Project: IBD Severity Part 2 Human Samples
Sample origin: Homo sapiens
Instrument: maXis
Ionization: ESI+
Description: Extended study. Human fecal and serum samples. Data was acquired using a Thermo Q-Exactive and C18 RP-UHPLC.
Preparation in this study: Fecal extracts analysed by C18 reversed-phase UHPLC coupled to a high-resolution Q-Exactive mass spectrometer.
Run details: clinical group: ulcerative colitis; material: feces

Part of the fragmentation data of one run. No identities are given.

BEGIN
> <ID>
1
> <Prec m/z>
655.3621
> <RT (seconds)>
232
# mz Abund
133.0815 5256
183.1062 4915
303.1705 6526
333.0639 6440
566.6111 4915
622.0331 6526
652.3444 10000
652.8436 9744
653.3580 8898
END

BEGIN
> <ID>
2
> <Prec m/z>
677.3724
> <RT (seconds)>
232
# mz Abund
89.0577 750
140.0751 500
303.1692 992
311.0800 525
330.9782 517
417.0987 500
599.6689 492
666.3711 517
674.3578 725
674.8583 1666
675.2925 742
675.3630 833
677.3635 10000
END

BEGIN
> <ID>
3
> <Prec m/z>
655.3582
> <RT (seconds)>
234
# mz Abund
89.0601 390
131.0669 266
133.0855 525
177.1111 356
179.1338 266
311.0837 315
384.3030 307
412.3200 604
443.3285 311
444.3192 319
486.0958 338
504.1014 255
525.2996 236
652.3458 1714
652.8392 1020
653.2504 375
653.3574 491
655.3510 10000
END

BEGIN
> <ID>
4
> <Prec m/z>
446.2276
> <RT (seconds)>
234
# mz Abund
116.0692 512
124.0738 807
142.0428 1813
144.0587 5713
180.1007 10000
181.1044 1826
303.1694 1826
349.0238 403
412.1180 416
END

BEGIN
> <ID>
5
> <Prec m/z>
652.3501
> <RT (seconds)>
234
# mz Abund
133.0856 3374
195.1211 1520
311.0783 1378
341.1458 3206
349.1858 3230
394.2159 1426
412.3200 1639
421.1299 1853
443.3167 3611
557.5347 1592
562.6804 1426
649.3411 1781
650.1580 1401
650.2394 1853
652.3426 10000
END

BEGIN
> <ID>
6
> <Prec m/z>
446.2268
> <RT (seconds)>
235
# mz Abund
120.0834 468
124.0765 1062
138.0894 448
142.0443 2339
143.0444 610
144.0584 4399
180.1008 10000
181.1034 929
303.1751 917
END

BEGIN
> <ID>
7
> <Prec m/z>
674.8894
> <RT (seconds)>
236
# mz Abund
89.0583 5667
133.0854 9919
215.1407 6418
303.1720 10000
320.1521 5000
349.1815 6251
437.2439 5251
501.1290 4751
523.0399 5251
536.6153 6002
576.0703 5667
593.6014 4751
601.8337 5419
END

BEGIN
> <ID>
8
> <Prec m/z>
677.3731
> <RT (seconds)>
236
# mz Abund
89.0575 428
133.0850 438
175.0987 421
177.1124 576
221.1361 309
239.1506 197
243.1164 201
305.1631 243
390.1696 220
481.2549 214
503.3275 224
674.1656 217
674.3554 1473
674.8656 467
675.3053 214
675.3619 549
675.8464 289
677.3632 10000
END

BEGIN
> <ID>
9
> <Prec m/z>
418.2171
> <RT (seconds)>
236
# mz Abund
107.0725 607
186.0045 406
220.1051 435
234.1169 531
235.1269 1071
294.1353 10000
295.1405 2954
END

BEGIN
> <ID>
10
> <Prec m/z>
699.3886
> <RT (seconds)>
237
# mz Abund
70.0657 2372
89.0580 4272
133.0853 4199
177.1144 4125
303.1680 5293
423.1354 2227
459.2750 2118
584.3541 2445
585.1303 2154
606.1971 2372
644.0075 10000
696.3693 7010
696.8622 7010
697.3563 4601
END

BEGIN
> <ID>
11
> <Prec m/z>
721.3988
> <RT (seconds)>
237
# mz Abund
133.0837 906
155.0665 1161
177.1124 765
221.1305 740
269.1539 804
303.1704 931
610.6818 829
718.3829 2857
718.9034 893
719.2056 1071
719.3759 1595
721.3922 10000
END

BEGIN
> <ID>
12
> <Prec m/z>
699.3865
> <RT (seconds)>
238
# mz Abund
89.0602 279
133.0877 397
239.1490 271
287.1454 204
303.1693 245
305.1596 204
569.0400 170
615.9933 199
622.0322 190
633.9661 190
644.0113 748
687.2124 190
696.2409 184
696.3690 1747
696.8691 878
697.3685 665
697.8822 199
699.3782 10000
END

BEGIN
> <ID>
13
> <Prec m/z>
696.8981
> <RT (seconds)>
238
# mz Abund
89.0603 6203
133.0847 10000
166.0828 2868
177.1098 2615
263.0854 3207
327.2079 4345
375.8734 2489
458.2655 2447
641.0125 2615
647.7925 2447
652.6921 2699
END

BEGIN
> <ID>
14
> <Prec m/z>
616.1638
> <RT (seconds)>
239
# mz Abund
56.0481 3411
180.1019 4766
201.1279 3411
226.0774 3940
303.1725 4294
304.1798 3765
415.9774 4707
455.9893 3706
474.1901 3589
477.9896 5767
517.3576 3352
540.0071 5825
553.2150 3647
558.0228 5293
580.1331 7764
581.2344 3647
598.1505 10000
616.1629 5410
END

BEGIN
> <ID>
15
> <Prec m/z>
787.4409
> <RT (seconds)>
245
# mz Abund
133.0846 789
406.1204 517
755.2527 544
776.4465 635
784.4262 789
784.9092 1061
784.9572 517
785.4387 1160
787.4307 10000
END

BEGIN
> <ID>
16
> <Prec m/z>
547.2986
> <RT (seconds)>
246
# mz Abund
89.0603 1036
133.0825 560
180.1022 2998
303.1698 4387
304.1681 1139
393.2108 1354
425.1417 859
486.1050 682
488.9488 812
525.2984 1149
526.1137 598
528.2037 738
540.1580 588
545.1929 887
545.2388 784
545.2903 1663
545.6233 1550
547.2905 10000
END

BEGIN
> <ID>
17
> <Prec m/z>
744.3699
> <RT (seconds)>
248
# mz Abund
180.1012 7993
181.1067 1133
229.1512 641
284.0826 508
288.1426 625
303.1705 10000
304.1695 1659
317.1161 1100
442.1961 1200
454.7108 517
543.9885 558
566.0127 550
607.2721 475
635.7079 600
727.1360 875
741.2906 567
END

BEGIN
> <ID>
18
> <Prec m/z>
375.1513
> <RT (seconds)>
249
# mz Abund
130.0655 1019
131.0726 5156
166.0413 3235
167.0481 1567
168.0389 905
216.0564 971
228.0585 1444
249.0775 1501
256.0518 1509
258.0321 3765
259.0345 714
260.0286 1055
276.0432 1160
284.0465 10000
285.0497 1479
286.0443 2876
302.0580 2527
304.0554 762
END

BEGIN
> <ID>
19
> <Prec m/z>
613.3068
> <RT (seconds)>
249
# mz Abund
154.0493 588
164.0688 459
190.0808 547
198.0595 531
202.0862 765
313.1489 878
321.1653 467
325.1521 564
349.0845 644
365.1452 10000
366.1501 1707
367.1568 588
375.8966 483
490.2287 3953
491.2424 732
613.3021 5024
END

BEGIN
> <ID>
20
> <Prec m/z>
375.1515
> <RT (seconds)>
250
# mz Abund
130.0638 1155
131.0725 7764
166.0419 3508
167.0485 1874
168.0393 983
202.0404 807
216.0562 1730
228.0567 2197
230.0385 1058
249.0793 2603
256.0537 2168
258.0309 4849
260.0292 1425
276.0416 1254
284.0464 10000
285.0506 1882
286.0448 2983
302.0587 2234
END

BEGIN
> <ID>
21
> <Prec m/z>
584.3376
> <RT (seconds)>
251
# mz Abund
144.0790 453
166.0839 838
180.1015 3298
240.0892 453
303.1712 10000
304.1757 1084
305.1073 2522
306.1153 692
307.0915 492
343.1648 469
430.2027 446
481.2749 515
525.2886 561
556.3698 553
566.2126 546
569.3188 653
581.3187 492
582.2088 461
END

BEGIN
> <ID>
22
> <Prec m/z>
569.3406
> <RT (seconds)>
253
# mz Abund
89.0610 564
130.0647 1119
303.1707 770
317.1128 10000
318.1147 1990
442.1991 598
END

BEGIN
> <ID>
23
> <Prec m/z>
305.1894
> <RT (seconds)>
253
# mz Abund
96.0801 664
98.9743 800
120.0797 1978
121.0869 1584
138.0902 898
162.0920 544
180.1012 10000
181.1026 1698
END

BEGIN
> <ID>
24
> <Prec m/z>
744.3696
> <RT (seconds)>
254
# mz Abund
180.1020 5449
181.1103 408
303.1696 10000
304.1738 2393
317.1129 1975
320.1441 417
439.1397 519
442.1967 1798
END

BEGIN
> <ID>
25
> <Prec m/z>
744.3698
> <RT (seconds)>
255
# mz Abund
180.1017 8740
303.1706 10000
304.1727 3232
305.1185 501
305.1796 489
317.1125 3220
364.7498 519
439.1557 746
440.1537 452
442.1966 3704
443.2056 697
445.2131 532
494.1928 410
END

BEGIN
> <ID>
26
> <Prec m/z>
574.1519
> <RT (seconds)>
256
# mz Abund
299.1095 972
317.1103 1230
318.1168 1125
403.0881 1039
404.1001 2803
405.1067 1621
407.0841 887
422.1111 1230
520.1109 3308
521.1172 2345
525.1219 1249
538.1240 7627
539.1209 3623
540.1282 1058
543.1266 1477
556.1361 10000
557.1360 5005
574.1466 7979
END

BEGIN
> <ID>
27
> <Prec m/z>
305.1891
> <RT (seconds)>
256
# mz Abund
120.0802 2175
121.0882 1340
124.0742 430
162.0887 890
180.1017 10000
181.1042 1874
END

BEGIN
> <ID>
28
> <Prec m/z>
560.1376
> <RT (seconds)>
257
# mz Abund
347.1071 486
506.0970 2482
507.1020 1365
521.1126 794
524.1078 10000
525.1105 2859
526.1185 685
542.1205 8970
543.1213 3191
544.1277 1236
557.1300 432
END

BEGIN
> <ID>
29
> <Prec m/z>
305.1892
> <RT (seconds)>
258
# mz Abund
112.9894 616
120.0788 774
121.0882 1956
162.0934 1422
180.1026 10000
181.1060 957
239.9478 516
240.9866 533
END

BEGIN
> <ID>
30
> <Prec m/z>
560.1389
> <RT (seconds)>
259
# mz Abund
180.0998 660
288.9268 606
301.1519 434
506.1015 3965
507.1042 1243
524.1101 10000
525.1098 2554
526.1171 606
542.1175 9233
543.1219 3445
544.1283 619
END

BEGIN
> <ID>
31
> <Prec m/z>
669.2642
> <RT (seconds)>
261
# mz Abund
180.0999 557
509.1570 856
526.1620 472
527.1654 2749
528.1666 649
544.1710 3293
545.1787 10000
546.1787 2408
669.2549 2522
END

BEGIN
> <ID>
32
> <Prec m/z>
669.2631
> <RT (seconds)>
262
# mz Abund
526.1650 520
527.1678 1687
544.1734 2214
545.1772 10000
546.1824 3274
547.1820 703
622.0193 490
669.2556 1578
END

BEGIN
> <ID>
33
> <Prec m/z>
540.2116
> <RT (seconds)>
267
# mz Abund
135.0286 435
136.9198 538
165.0168 4878
166.0825 471
179.1034 442
182.0629 10000
183.0260 870
183.0674 1548
238.1307 1039
241.1959 428
256.1380 1710
285.0758 6655
286.0824 2417
287.1282 634
316.8970 428
337.2538 626
395.1173 590
490.0967 501
END

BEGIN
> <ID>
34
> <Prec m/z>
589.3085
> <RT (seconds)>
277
# mz Abund
299.1436 766
343.1648 5132
344.1721 773
346.1901 1462
348.2043 3308
392.2001 1820
393.1986 900
405.2098 2203
406.2143 2292
421.2369 1283
422.2380 786
462.2039 1053
463.2057 709
464.2185 10000
465.2229 8755
466.2305 4285
467.2442 1660
589.3002 3225
END

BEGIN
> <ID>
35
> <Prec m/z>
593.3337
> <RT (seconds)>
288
# mz Abund
154.0557 404
327.1960 359
343.1654 2208
344.1750 877
347.1805 359
375.0757 366
466.1571 385
467.2431 397
493.1959 423
509.1797 625
528.2029 359
591.3171 688
593.3302 10000
END

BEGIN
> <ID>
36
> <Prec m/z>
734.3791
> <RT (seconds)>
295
# mz Abund
180.1013 726
303.1678 596
305.1064 1339
307.1213 3125
308.1195 533
430.1909 1798
431.1849 544
432.2059 10000
433.2084 3018
434.2072 964
END

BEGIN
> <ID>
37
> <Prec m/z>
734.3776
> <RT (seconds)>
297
# mz Abund
305.1088 1124
307.1223 3777
308.1249 720
309.1176 537
430.1947 1285
431.1930 955
432.2067 10000
433.2071 2969
434.2016 551
435.2039 427
END

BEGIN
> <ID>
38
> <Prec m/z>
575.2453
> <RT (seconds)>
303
# mz Abund
99.9867 720
285.0768 577
286.0769 631
307.1349 421
326.0710 414
330.0990 2288
450.1541 10000
451.1574 2646
452.1696 706
END

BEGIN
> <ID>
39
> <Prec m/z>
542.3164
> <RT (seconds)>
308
# mz Abund
136.0385 1328
162.1128 2686
209.1300 1164
211.1483 1209
227.1432 2986
235.1476 1299
236.0943 2812
253.1608 2649
279.1783 1216
317.2278 3940
335.2377 10000
336.2419 3469
353.2464 4597
354.2502 1351
371.2610 1149
488.2816 1433
506.2933 2739
524.3021 1702
END

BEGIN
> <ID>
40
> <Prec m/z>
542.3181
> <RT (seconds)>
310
# mz Abund
147.1166 1456
154.0494 2009
199.1492 1815
211.1495 1632
223.1471 1641
227.1418 2510
235.1467 2263
236.0921 2140
253.1580 1798
307.2424 1710
317.2303 1982
318.2280 1903
335.2377 10000
336.2383 2771
353.2471 5449
488.2776 3281
506.2883 2710
524.3015 1649
END

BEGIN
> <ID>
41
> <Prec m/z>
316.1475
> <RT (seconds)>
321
# mz Abund
124.0758 1844
138.0892 511
166.0851 506
180.1023 10000
181.1067 844
204.0347 1437
205.0347 441
214.9149 495
222.0417 2410
223.0557 424
240.0560 2487
241.0671 473
242.0648 452
258.0704 724
END

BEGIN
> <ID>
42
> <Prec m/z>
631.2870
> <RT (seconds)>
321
# mz Abund
329.1186 3569
330.1193 1390
347.1293 6680
348.1391 787
359.1283 780
365.1359 7969
367.1419 633
377.1451 912
452.1877 1692
453.1864 1052
506.1932 1685
508.2103 4768
509.2139 1170
524.2103 1030
532.3001 1236
533.3054 876
615.3022 655
631.2836 10000
END

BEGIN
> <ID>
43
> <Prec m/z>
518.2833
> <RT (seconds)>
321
# mz Abund
177.1264 422
180.1009 1436
324.1182 504
335.1298 456
395.2235 1708
396.2317 932
413.2386 5991
414.2384 2354
431.2480 10000
432.2539 1803
433.2616 599
449.2555 6973
450.2573 1986
467.2663 9741
468.2729 2313
486.2840 660
END

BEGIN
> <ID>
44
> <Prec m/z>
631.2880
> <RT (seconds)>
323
# mz Abund
180.0997 1997
303.1663 884
329.1179 6465
330.1236 1611
347.1274 10000
348.1348 1133
359.1256 1532
365.1384 7383
366.1414 2476
401.1338 766
452.1877 1788
506.1940 1919
508.2115 3970
509.2164 1584
532.3066 4238
533.3024 1794
534.3053 786
631.2797 9277
END

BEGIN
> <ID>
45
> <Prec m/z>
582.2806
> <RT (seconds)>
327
# mz Abund
142.9399 806
520.2775 505
551.2745 543
564.2698 966
564.3290 345
573.2749 411
580.2983 356
582.2753 10000
END

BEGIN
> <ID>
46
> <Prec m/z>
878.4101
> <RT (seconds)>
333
# mz Abund
308.1254 10000
309.1286 1820
310.1381 694
326.1353 1256
593.2606 748
END

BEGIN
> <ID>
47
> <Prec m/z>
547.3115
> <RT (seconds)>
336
# mz Abund
302.9509 1826
467.2693 2145
490.2939 2290
492.3075 10000
493.3119 2957
530.2623 1710
532.2924 3826
END

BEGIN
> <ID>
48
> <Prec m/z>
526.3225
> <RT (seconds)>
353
# mz Abund
145.1007 3987
147.1162 1343
149.1315 2325
159.1152 1387
187.1490 1132
201.1659 1779
215.1803 1493
218.0827 1281
227.1814 1331
229.1633 1549
236.0953 1169
239.1803 1356
309.2589 10000
310.2616 1680
337.2569 2612
339.2698 1592
355.2638 3855
492.3076 1567
END

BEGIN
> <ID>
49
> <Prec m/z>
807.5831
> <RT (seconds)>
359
# mz Abund
357.2797 422
415.2822 10000
416.2849 2844
433.2923 1335
434.2938 460
END

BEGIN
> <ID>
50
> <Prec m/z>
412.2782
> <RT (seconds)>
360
# mz Abund
81.0717 550
95.0863 523
133.1015 577
149.1316 658
161.1332 630
163.1475 615
195.1367 852
215.1815 733
217.1922 593
221.1519 571
229.1929 469
261.1860 480
321.2552 496
339.2711 954
357.2802 10000
358.2831 1240
395.2225 615
410.3201 507
END

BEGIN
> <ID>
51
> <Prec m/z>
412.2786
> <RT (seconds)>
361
# mz Abund
107.0853 1147
135.1162 2295
161.1317 2103
163.1494 2141
243.2134 1128
298.1408 1128
339.2599 1205
357.2757 10000
358.2803 1377
END

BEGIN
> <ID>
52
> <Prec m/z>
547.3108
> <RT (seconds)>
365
# mz Abund
133.1004 1243
236.0948 2117
492.3104 10000
493.3066 3904
511.3207 1903
520.8014 2194
532.2994 7905
545.3347 1301
END

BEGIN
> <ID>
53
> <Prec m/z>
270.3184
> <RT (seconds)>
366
# mz Abund
85.1014 400
102.1282 349
112.9185 383
114.1252 394
114.9161 698
128.0624 456
186.2223 6357
187.2272 540
270.3149 10000
END

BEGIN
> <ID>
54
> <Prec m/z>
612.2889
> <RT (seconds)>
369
# mz Abund
530.2570 481
547.7795 413
548.2728 938
549.2709 431
566.2800 6880
566.7814 712
567.2865 2043
567.7733 700
568.2816 950
578.2503 906
584.2933 10000
585.2930 4119
585.7589 731
586.2983 1581
587.3015 406
589.2943 662
602.3007 2649
603.3085 1425
END

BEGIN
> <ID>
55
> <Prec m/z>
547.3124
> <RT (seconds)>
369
# mz Abund
321.2564 681
339.2664 1489
452.7791 493
492.3120 10000
493.3135 2756
494.3181 527
510.3244 785
520.2894 2908
520.7921 2205
521.2947 690
529.2953 2568
529.7974 1436
530.2989 529
532.3029 2932
533.3036 629
538.3008 2025
538.8057 740
539.3016 605
END

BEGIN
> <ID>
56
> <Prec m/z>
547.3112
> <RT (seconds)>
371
# mz Abund
321.2622 454
339.2658 1489
492.3108 10000
493.3142 3491
494.3175 771
510.3240 924
520.2918 2544
520.7900 1808
521.2936 807
529.2958 1940
529.7974 1902
530.2607 547
530.2947 476
532.3037 2629
533.3060 827
538.3030 1545
538.8035 1227
547.3089 840
END

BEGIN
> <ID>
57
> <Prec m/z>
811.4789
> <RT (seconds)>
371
# mz Abund
339.2696 533
492.3104 10000
493.3147 3721
494.3208 1023
510.3215 5659
511.3282 1809
512.3278 613
528.3317 8579
529.3368 3374
530.3383 506
547.3097 981
548.3071 580
END

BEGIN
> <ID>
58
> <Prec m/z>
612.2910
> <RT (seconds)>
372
# mz Abund
548.2756 457
549.2691 464
550.2631 653
566.2778 5376
567.2765 2329
568.2816 675
584.2892 10000
585.2930 2837
585.7532 864
586.2987 1531
602.2977 1407
603.3032 1619
604.2983 704
END

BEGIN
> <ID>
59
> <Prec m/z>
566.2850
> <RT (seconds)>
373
# mz Abund
397.0118 304
467.3471 439
563.3849 482
566.2767 10000
END

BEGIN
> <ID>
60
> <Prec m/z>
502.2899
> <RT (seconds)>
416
# mz Abund
397.2408 2230
398.2414 540
415.2534 4897
416.2536 1639
433.2632 6738
434.2655 2086
435.2686 442
451.2730 10000
452.2752 2467
453.2777 612
END

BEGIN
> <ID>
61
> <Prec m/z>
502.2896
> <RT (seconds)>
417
# mz Abund
397.2427 2798
398.2485 490
415.2524 4622
416.2555 2288
433.2639 10000
434.2725 1981
451.2727 9619
452.2758 3655
468.3639 443
499.3340 572
END

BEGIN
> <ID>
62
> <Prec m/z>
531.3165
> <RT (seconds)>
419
# mz Abund
83.0849 817
109.1008 512
149.1303 724
163.1499 817
229.1900 540
236.0951 660
323.2672 641
341.2849 2659
384.2171 558
494.3271 10000
495.3287 2908
513.2966 1661
513.8022 1361
514.2958 489
516.3071 2118
522.2980 1486
522.8100 710
523.3018 434
END

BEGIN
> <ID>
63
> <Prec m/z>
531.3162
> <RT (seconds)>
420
# mz Abund
109.0994 812
201.1589 867
203.1813 588
323.2747 1324
330.9091 634
341.2845 1315
342.2878 821
384.2214 784
451.2749 821
494.3246 10000
495.3306 3806
512.3195 812
513.3098 1539
513.7996 1483
516.2937 550
522.3087 1652
522.7961 634
529.3470 699
END

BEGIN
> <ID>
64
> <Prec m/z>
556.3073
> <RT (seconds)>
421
# mz Abund
203.1763 386
467.2505 406
512.3061 1853
513.3065 380
538.2842 413
556.3027 10000
END

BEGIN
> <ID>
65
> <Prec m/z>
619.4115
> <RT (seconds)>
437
# mz Abund
331.9535 756
393.9710 1294
413.9771 1146
415.9727 854
455.9874 1683
475.9947 1433
477.9883 3047
540.0065 10000
541.0091 1124
558.0172 3279
END

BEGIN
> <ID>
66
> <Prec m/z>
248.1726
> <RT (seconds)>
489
# mz Abund
83.0584 558
107.0602 461
124.0863 10000
125.0911 1079
148.0862 2559
165.1126 936
243.1193 498
END

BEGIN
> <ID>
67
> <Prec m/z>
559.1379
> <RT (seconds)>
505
# mz Abund
73.0456 263
184.8885 353
225.0496 263
287.0088 224
301.0809 306
559.1323 10000
END

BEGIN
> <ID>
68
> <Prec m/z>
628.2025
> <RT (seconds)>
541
# mz Abund
149.0464 1233
223.0627 5586
224.0623 1886
225.0396 1669
267.0004 1005
281.0505 2549
285.0094 2322
299.0637 2415
355.0703 10000
356.0741 3130
357.0649 2269
359.0230 2010
360.0308 1523
361.0317 1057
371.1007 1606
372.1045 1565
373.0981 1119
374.0935 1109
END

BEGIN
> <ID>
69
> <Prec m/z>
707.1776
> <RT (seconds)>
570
# mz Abund
80.9473 260
282.0494 168
284.8149 138
299.0643 150
314.1098 154
355.0698 346
356.0735 262
357.0669 180
358.0768 164
359.0251 152
373.0983 182
430.0812 224
707.1696 10000
END

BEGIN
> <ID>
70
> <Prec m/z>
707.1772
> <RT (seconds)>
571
# mz Abund
90.9802 94
223.0641 103
224.0662 140
225.0593 87
284.8165 85
285.0119 100
299.0616 125
301.0578 87
346.7828 94
355.0681 381
356.0677 266
357.0687 368
358.0693 101
360.0306 102
372.0976 112
373.0994 132
431.0874 107
707.1678 10000
END

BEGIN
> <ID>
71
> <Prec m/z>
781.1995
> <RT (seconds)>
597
# mz Abund
174.9971 4049
225.0646 4786
281.0500 3743
299.0641 6749
341.0236 3619
355.0697 10000
356.0710 7115
357.0580 7610
359.0264 3926
373.0987 6811
429.0941 4111
430.0866 3619
END

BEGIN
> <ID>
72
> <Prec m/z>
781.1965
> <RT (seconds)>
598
# mz Abund
73.0453 288
82.9456 220
223.0621 304
285.0075 265
299.0662 327
301.0630 349
342.0213 218
355.0702 1458
356.0708 653
357.0655 802
358.0687 271
359.0265 251
361.0312 218
372.1008 732
373.0965 408
429.0855 222
431.0978 286
781.1892 10000
END

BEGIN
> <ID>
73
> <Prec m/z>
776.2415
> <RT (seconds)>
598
# mz Abund
223.0651 4512
281.0515 2172
285.0059 1692
297.0815 2529
299.0621 4248
300.0620 1852
341.0132 1241
355.0706 10000
356.0699 4229
357.0647 1964
359.0279 3826
360.0253 1456
371.1037 6597
372.1009 1748
373.0969 2603
429.0864 2839
446.1243 1118
504.1088 1362
END

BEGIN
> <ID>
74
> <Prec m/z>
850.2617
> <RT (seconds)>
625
# mz Abund
223.0646 1749
281.0506 1039
285.0061 739
297.0814 1272
299.0615 2637
355.0703 10000
356.0709 4158
357.0692 2094
359.0263 1772
360.0280 699
371.1005 6470
372.1009 2085
373.0950 1771
429.0897 2969
430.0897 1675
431.0894 939
445.1179 2007
446.1209 1338
END
